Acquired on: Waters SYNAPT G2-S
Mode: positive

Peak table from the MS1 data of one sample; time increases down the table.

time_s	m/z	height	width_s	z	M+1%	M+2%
482	616.344	4.8e2	4	-	-	-
483	468.345	2.0e3	7	-	-	-
483	413.136	4.8e2	12	-	-	-
483	397.161	3.7e2	9	-	-	-
484	296.294	2.4e3	4	-	-	-
484	508.338	1.2e3	6	-	-	-
484	322.272	5.8e2	8	-	-	-
486	277.216	1.8e3	7	-	-	-
486	812.440	9.8e2	40	1	37	-
486	480.345	7.1e2	5	-	-	-
486	105.034	5.9e2	6	-	-	-
486	239.090	3.1e2	9	-	-	-
486	622.377	3.0e2	6	-	-	-
487	381.110	2.3e3	6	-	-	-
487	327.193	1.5e3	9	-	-	-
487	163.075	7.3e2	5	-	-	-
487	975.511	3.3e2	5	1	52	-
488	240.268	5.3e3	3	-	-	-
488	561.227	1.2e3	4	-	-	-
488	335.218	1.1e3	9	1	29	-
488	587.865	4.6e2	3	-	-	-
489	283.263	1.7e3	5	-	-	-
489	269.208	1.1e3	5	-	-	-
489	282.280	5.5e2	9	-	-	-
489	351.193	4.8e2	9	-	-	-
489	864.598	3.5e2	5	-	-	-
489	329.210	3.1e2	8	-	-	-
490	286.311	2.4e3	4	-	-	-
490	429.282	1.5e3	5	1	31	-
490	313.273	1.0e3	6	1	25	-
490	820.569	6.8e2	5	-	-	-
490	864.584	3.8e2	5	-	-	-
490	671.453	3.6e2	6	1	61	-
490	263.237	3.6e2	7	-	-	-
491	395.206	5.4e3	3	-	-	-
491	478.329	4.9e3	3	-	-	-
491	732.509	4.2e3	7	1	35	11
491	473.308	4.1e3	5	1	27	-
491	484.253	3.5e3	3	-	-	-
491	776.535	2.0e3	6	1	44	13
491	665.387	1.3e3	9	1	34	9
491	820.561	1.1e3	6	-	-	-
491	709.413	7.4e2	6	1	32	-
491	445.258	5.6e2	10	-	-	-
491	490.281	4.8e2	5	1	37	-
491	753.439	4.1e2	11	1	57	-
491	620.437	3.8e2	8	-	-	-
491	571.357	3.3e2	8	-	-	-
491	139.989	3.2e2	24	-	-	-
491	507.177	3.0e2	5	-	-	-
492	351.099	7.6e3	4	1	22	-
492	688.483	6.4e3	8	1	39	8
492	522.354	5.0e3	4	-	-	-
492	227.200	3.1e3	9	1	15	-
492	489.282	2.0e3	5	1	20	9
492	451.327	1.6e3	5	1	38	-
492	649.413	8.2e2	9	1	30	-
492	580.295	4.0e2	8	-	-	-
492	737.466	3.7e2	5	-	-	-
492	361.233	3.5e2	3	-	-	-
492	812.455	3.2e2	6	-	-	-
492	715.482	2.7e2	4	-	-	-
493	556.404	7.0e3	8	1	29	7
493	495.352	5.4e3	5	-	-	-
493	539.378	4.9e3	5	1	26	6
493	533.308	3.7e3	4	1	31	-
493	583.405	3.1e3	7	1	24	7
493	577.334	3.1e3	5	1	29	-
493	512.378	2.5e3	9	1	21	-
493	621.360	2.0e3	8	1	32	6
493	277.216	1.3e3	3	-	-	-
493	400.342	1.3e3	3	-	-	-
493	627.431	1.2e3	6	1	21	-
493	555.291	9.0e2	4	-	-	-
493	962.411	6.2e2	5	1	50	-
493	421.256	5.8e2	4	-	-	-
493	317.209	4.9e2	12	-	-	-
493	693.438	4.3e2	11	1	46	-
493	341.314	2.7e2	5	-	-	-
494	561.359	4.6e3	6	1	23	-
494	372.346	4.3e3	6	1	28	-
494	605.386	1.8e3	7	1	17	-
494	628.431	4.1e2	9	-	-	-
494	974.509	3.2e2	10	-	-	-
495	627.424	3.4e2	5	-	-	-
495	194.118	3.1e2	12	-	-	-
496	301.141	5.2e3	4	-	-	-
496	304.300	1.9e3	9	-	-	-
496	579.286	3.3e2	31	-	-	-
497	428.374	1.1e3	4	1	22	-
497	304.299	8.6e2	6	-	-	-
497	263.236	5.1e2	4	-	-	-
497	355.284	4.5e2	9	-	-	-
497	462.291	4.1e2	11	-	-	-
497	245.226	3.1e2	7	-	-	-
497	339.288	3.1e2	5	-	-	-
498	480.308	3.7e3	3	-	-	-
498	320.256	1.6e3	8	-	-	-
499	544.336	4.3e3	3	-	-	-
499	438.298	6.7e2	4	-	-	-
